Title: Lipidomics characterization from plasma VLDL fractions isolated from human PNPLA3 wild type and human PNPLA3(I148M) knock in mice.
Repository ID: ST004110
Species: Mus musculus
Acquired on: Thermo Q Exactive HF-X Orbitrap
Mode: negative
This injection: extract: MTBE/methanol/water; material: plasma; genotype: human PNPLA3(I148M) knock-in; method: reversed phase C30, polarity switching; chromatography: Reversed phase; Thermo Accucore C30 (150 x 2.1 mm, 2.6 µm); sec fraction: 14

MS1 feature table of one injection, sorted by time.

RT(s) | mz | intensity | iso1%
560 | 212.9878 | 4.4e4 | -
561 | 249.0098 | 1.3e5 | -
563 | 339.9045 | 6.1e4 | -
563 | 486.9525 | 5.3e4 | -
565 | 224.8218 | 1.5e5 | -
565 | 346.9974 | 9.7e4 | -
565 | 688.9582 | 6.6e4 | -
565 | 212.9648 | 6.2e4 | -
566 | 500.9061 | 6.1e4 | -
567 | 640.8098 | 7.0e4 | -
568 | 325.1844 | 7.1e4 | -
568 | 466.9448 | 6.3e4 | -
569 | 249.9639 | 8.1e4 | -
569 | 209.1540 | 6.1e4 | -
570 | 343.1242 | 6.3e4 | -
570 | 249.1196 | 1.0e5 | -
570 | 250.9804 | 6.9e4 | -
570 | 317.0964 | 5.7e4 | -
571 | 294.9539 | 7.7e4 | -
572 | 208.0726 | 8.4e4 | -
573 | 602.8529 | 5.8e4 | -
574 | 237.0756 | 6.4e4 | -
574 | 212.9647 | 4.0e4 | -
575 | 249.9639 | 7.7e4 | -
575 | 367.1353 | 6.1e4 | -
575 | 311.1691 | 5.7e4 | -
577 | 331.9730 | 1.5e5 | -
577 | 472.9362 | 6.8e4 | -
578 | 456.8980 | 6.3e4 | -
578 | 616.8703 | 8.0e4 | -
578 | 458.8948 | 5.8e4 | -
579 | 314.9094 | 9.9e4 | -
579 | 652.8290 | 7.9e4 | -
581 | 540.8579 | 7.9e4 | -
581 | 325.1843 | 7.1e4 | -
582 | 359.1081 | 1.2e5 | -
582 | 294.9538 | 8.0e4 | -
582 | 339.9044 | 5.1e4 | -
583 | 838.9480 | 6.2e4 | -
583 | 522.9106 | 5.4e4 | -
584 | 248.9069 | 2.1e5 | -
584 | 249.0094 | 1.7e5 | -
584 | 514.8937 | 1.2e5 | -
584 | 330.1119 | 8.5e4 | -
585 | 814.6021 | 7.8e4 | -
586 | 236.9298 | 6.3e4 | -
586 | 500.9065 | 8.5e4 | -
586 | 362.9415 | 7.6e4 | -
589 | 229.0505 | 7.0e4 | -
589 | 231.0483 | 6.9e4 | -
589 | 278.1110 | 5.6e4 | -
589 | 301.5252 | 5.5e4 | -
590 | 384.9485 | 8.5e4 | -
591 | 415.9251 | 7.2e4 | -
591 | 403.0934 | 5.1e4 | -
592 | 224.8176 | 1.4e5 | -
592 | 414.9851 | 7.5e4 | -
592 | 393.9435 | 6.1e4 | -
592 | 602.8540 | 5.7e4 | -
594 | 688.9581 | 7.3e4 | -
594 | 838.9496 | 6.4e4 | -
594 | 456.8981 | 6.3e4 | -
594 | 490.8588 | 4.1e4 | -
594 | 230.0414 | 7.6e4 | -
595 | 304.9143 | 7.4e4 | -
597 | 249.1171 | 1.2e5 | -
597 | 249.9639 | 9.6e4 | -
597 | 640.8104 | 9.1e4 | -
597 | 209.1541 | 4.0e4 | -
598 | 311.1690 | 8.4e4 | -
600 | 330.1120 | 8.0e4 | -
600 | 814.6027 | 7.5e4 | -
602 | 248.9282 | 7.5e4 | -
602 | 236.9299 | 7.3e4 | -
603 | 248.8314 | 1.0e5 | -
603 | 247.7958 | 8.6e4 | -
603 | 492.8560 | 5.7e4 | -
603 | 212.9649 | 4.8e4 | -
604 | 562.8738 | 1.8e5 | -
604 | 278.1110 | 6.2e4 | -
605 | 248.8275 | 1.1e5 | -
605 | 249.9638 | 8.4e4 | -
605 | 466.9443 | 7.7e4 | -
606 | 243.0605 | 9.0e4 | -
607 | 250.9805 | 9.3e4 | -
607 | 550.9450 | 6.6e4 | -
607 | 357.0650 | 6.3e4 | -
607 | 237.0756 | 5.2e4 | -
607 | 472.9360 | 5.2e4 | -
608 | 467.9480 | 6.6e4 | -
609 | 353.9549 | 8.4e4 | -
610 | 362.9418 | 6.2e4 | -
611 | 367.1352 | 7.4e4 | -
611 | 346.9973 | 6.0e4 | -
612 | 208.0726 | 9.3e4 | -
612 | 301.5263 | 6.2e4 | -
613 | 384.9484 | 7.9e4 | -
613 | 458.8948 | 7.2e4 | -
614 | 610.8426 | 7.6e4 | -
615 | 249.0094 | 1.5e5 | -
615 | 534.9309 | 5.4e4 | -
617 | 339.9045 | 5.9e4 | -
617 | 770.5764 | 5.3e4 | -
617 | 550.9449 | 9.0e4 | -
617 | 590.8975 | 5.6e4 | -
618 | 253.1449 | 7.5e4 | -
619 | 568.8930 | 1.2e5 | -
619 | 248.7289 | 8.5e4 | -
619 | 212.9648 | 6.3e4 | -
619 | 230.0414 | 6.2e4 | -
619 | 467.9481 | 4.3e4 | -
620 | 249.2147 | 8.1e4 | -
621 | 769.5725 | 1.1e5 | -
621 | 244.1138 | 9.1e4 | -
621 | 294.9540 | 7.0e4 | -
622 | 838.9489 | 8.1e4 | -
622 | 552.9427 | 7.1e4 | -
622 | 314.9092 | 6.0e4 | -
622 | 300.0819 | 4.5e4 | -
623 | 249.9640 | 1.0e5 | -
623 | 582.9087 | 7.8e4 | -
623 | 472.9358 | 7.2e4 | -
624 | 267.0679 | 7.3e4 | -
625 | 237.0757 | 6.9e4 | -
625 | 236.9300 | 6.8e4 | -
625 | 536.8639 | 8.8e4 | -
625 | 372.1277 | 5.7e4 | -
627 | 247.7957 | 6.7e4 | -
629 | 224.8204 | 1.2e5 | -
629 | 219.0984 | 6.4e4 | -
630 | 334.0263 | 7.7e4 | -
630 | 325.1843 | 7.6e4 | -
631 | 248.7302 | 1.3e5 | -
631 | 250.9804 | 7.3e4 | -
632 | 249.0103 | 1.7e5 | -
632 | 242.1765 | 1.1e5 | -
632 | 845.5898 | 9.2e4 | -
632 | 249.9638 | 8.5e4 | -
633 | 248.9367 | 1.5e5 | -
633 | 287.0694 | 8.0e4 | -
633 | 343.1239 | 7.9e4 | -
634 | 500.9066 | 4.8e4 | -
635 | 624.8600 | 8.0e4 | -
635 | 362.8761 | 6.2e4 | -
636 | 249.0233 | 1.4e5 | -
637 | 224.8154 | 1.2e5 | -
637 | 249.1153 | 9.8e4 | -
637 | 250.9804 | 7.5e4 | -
637 | 230.0413 | 6.4e4 | -
638 | 538.9264 | 8.6e4 | -
638 | 346.9974 | 6.9e4 | -
638 | 735.5816 | 5.1e4 | -
640 | 350.8673 | 1.5e5 | -
640 | 301.5249 | 5.7e4 | -
640 | 640.8098 | 9.3e4 | -
640 | 278.1110 | 8.1e4 | -
640 | 357.0641 | 6.4e4 | -
641 | 550.9449 | 7.6e4 | -
642 | 359.1080 | 1.0e5 | -
642 | 330.1119 | 1.0e5 | -
642 | 249.9638 | 8.7e4 | -
642 | 287.0986 | 7.1e4 | -
642 | 658.8192 | 5.6e4 | -
643 | 367.1352 | 9.8e4 | -
643 | 430.0096 | 5.5e4 | -
643 | 393.9432 | 5.3e4 | -
644 | 311.1689 | 6.8e4 | -
644 | 540.9237 | 5.3e4 | -
645 | 353.9548 | 9.3e4 | -
645 | 237.0756 | 6.5e4 | -
646 | 224.8165 | 1.6e5 | -
646 | 294.9539 | 8.2e4 | -
646 | 466.9444 | 6.5e4 | -
647 | 249.1177 | 1.2e5 | -
648 | 735.5821 | 5.5e4 | -
648 | 267.0680 | 8.7e4 | -
648 | 582.8816 | 8.2e4 | -
648 | 727.6004 | 7.2e4 | -
648 | 362.9416 | 5.8e4 | -
649 | 231.0486 | 6.0e4 | -
651 | 219.0984 | 7.0e4 | -
651 | 500.9062 | 5.8e4 | -
652 | 552.9433 | 7.3e4 | -
652 | 287.0698 | 6.3e4 | -
653 | 334.0266 | 5.6e4 | -
654 | 249.9640 | 8.0e4 | -
654 | 458.8947 | 6.4e4 | -
655 | 301.5245 | 7.0e4 | -
655 | 582.9091 | 5.6e4 | -
655 | 514.8937 | 1.2e5 | -
655 | 399.9601 | 4.6e4 | -
657 | 372.1272 | 6.5e4 | -
658 | 224.8204 | 9.7e4 | -
658 | 247.7957 | 9.0e4 | -
658 | 230.0413 | 7.4e4 | -
659 | 727.6009 | 5.8e4 | -
659 | 355.0868 | 5.3e4 | -
660 | 250.1594 | 1.1e5 | -
660 | 243.0605 | 9.8e4 | -
660 | 540.8578 | 7.6e4 | -
